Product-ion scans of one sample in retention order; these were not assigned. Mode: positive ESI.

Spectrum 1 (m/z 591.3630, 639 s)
> 280.167 100
> 283.127 86
> 364.259 73
> 398.277 39
> 514.265 58
> 514.349 52
> 520.392 40
> 550.333 49
> 559.381 52
> 574.336 68

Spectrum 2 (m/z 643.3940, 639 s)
> 133.089 79
> 212.148 100
> 366.201 81
> 378.063 52
> 387.232 75
> 414.313 69
> 459.287 86
> 533.344 56
> 562.120 69
> 625.357 53

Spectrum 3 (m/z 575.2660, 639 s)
> 297.856 36
> 349.269 34
> 445.873 38
> 455.333 100
> 527.862 35

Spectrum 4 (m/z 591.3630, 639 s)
> 137.145 100
> 311.158 70
> 404.280 31
> 430.283 29
> 457.303 30
> 491.340 42
> 534.317 44
> 545.454 30
> 550.180 35
> 551.337 35

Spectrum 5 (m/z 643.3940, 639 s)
> 102.073 80
> 178.117 57
> 188.126 62
> 380.209 51
> 424.276 57
> 427.235 49
> 455.167 100
> 473.146 70
> 525.742 51
> 594.401 94

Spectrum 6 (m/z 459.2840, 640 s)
> 95.093 30
> 131.068 29
> 166.098 30
> 174.156 61
> 237.155 47
> 401.270 29
> 401.284 43
> 418.183 29
> 441.324 26
> 459.287 100

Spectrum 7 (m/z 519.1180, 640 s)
> 119.088 13
> 123.084 21
> 164.155 20
> 246.105 14
> 307.150 25
> 362.178 16
> 397.139 100
> 438.174 25
> 438.781 15
> 473.177 15

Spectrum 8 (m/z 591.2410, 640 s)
> 203.151 64
> 261.271 100
> 296.176 64
> 409.278 84
> 449.299 64
> 463.256 56
> 509.286 73
> 560.322 81
> 570.339 52
> 573.397 52

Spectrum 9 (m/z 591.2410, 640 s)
> 123.089 39
> 189.108 43
> 222.132 34
> 322.212 34
> 395.294 33
> 447.171 61
> 499.312 50
> 531.286 64
> 535.843 100
> 539.335 41

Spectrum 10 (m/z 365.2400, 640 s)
> 109.104 5
> 119.092 7
> 137.060 6
> 139.088 5
> 163.078 5
> 247.210 4
> 319.272 5
> 347.259 100
> 348.255 11
> 348.270 18

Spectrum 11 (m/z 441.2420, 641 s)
> 110.036 8
> 137.055 12
> 137.062 12
> 210.086 8
> 257.149 5
> 272.064 5
> 273.077 100
> 274.083 12
> 401.146 6
> 403.260 7

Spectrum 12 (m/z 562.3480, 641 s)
> 107.098 67
> 109.070 100
> 136.041 55
> 284.130 58
> 308.303 53
> 354.222 64
> 392.281 56
> 488.196 61
> 516.401 71
> 544.339 56

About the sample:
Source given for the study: cover crops
Preparation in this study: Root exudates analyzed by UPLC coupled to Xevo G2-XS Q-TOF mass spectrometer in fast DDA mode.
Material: root exudate
Data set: CoverCrop RootExudates LCMS/MS DDA
Repository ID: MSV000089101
